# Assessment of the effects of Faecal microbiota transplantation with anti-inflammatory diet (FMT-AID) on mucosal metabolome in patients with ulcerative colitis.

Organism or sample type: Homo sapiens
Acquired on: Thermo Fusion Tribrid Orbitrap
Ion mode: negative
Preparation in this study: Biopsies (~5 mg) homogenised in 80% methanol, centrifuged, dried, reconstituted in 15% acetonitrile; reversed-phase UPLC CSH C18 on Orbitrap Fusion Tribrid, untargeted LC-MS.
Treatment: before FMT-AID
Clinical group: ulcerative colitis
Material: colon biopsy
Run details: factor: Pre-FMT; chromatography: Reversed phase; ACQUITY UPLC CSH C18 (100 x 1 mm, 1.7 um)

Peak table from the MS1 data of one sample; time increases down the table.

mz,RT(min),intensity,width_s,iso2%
181.037,1.82,4.6e4,16,-
92.025,1.82,4.2e4,16,-
161.850,1.82,3.6e4,27,-
235.918,1.82,3.2e4,14,-
191.048,1.82,3.2e4,9,-
91.013,1.82,3.2e4,19,-
203.019,1.82,3.2e4,19,-
279.048,1.82,2.9e4,11,-
353.859,1.82,2.8e4,14,-
91.005,1.82,2.8e4,16,-
234.957,1.82,2.6e4,14,-
279.090,1.82,2.1e4,9,-
260.978,1.82,1.4e4,11,-
277.770,1.82,1.3e4,23,-
219.857,1.82,8.6e3,21,-
164.035,1.82,8.0e3,41,-
367.927,1.84,4.5e4,11,-
403.904,1.84,3.8e4,12,-
405.901,1.84,3.4e4,11,-
220.855,1.84,3.3e4,30,-
310.979,1.84,3.0e4,28,-
369.924,1.84,3.0e4,11,-
177.845,1.84,2.9e4,30,-
280.036,1.84,2.6e4,9,-
301.021,1.84,2.5e4,9,-
377.956,1.84,2.4e4,12,-
135.034,1.84,2.2e4,18,-
411.091,1.84,2.2e4,11,-
135.028,1.84,2.1e4,7,-
135.015,1.84,1.9e4,12,-
185.875,1.84,1.8e4,30,-
211.831,1.84,1.6e4,25,-
237.936,1.84,1.6e4,9,-
295.094,1.84,1.4e4,11,-
181.837,1.84,1.4e4,25,-
347.027,1.84,1.2e4,7,-
336.998,1.84,1.2e4,9,-
258.819,1.84,1.1e4,28,-
333.058,1.84,1.1e4,7,-
128.019,1.87,6.5e4,11,-
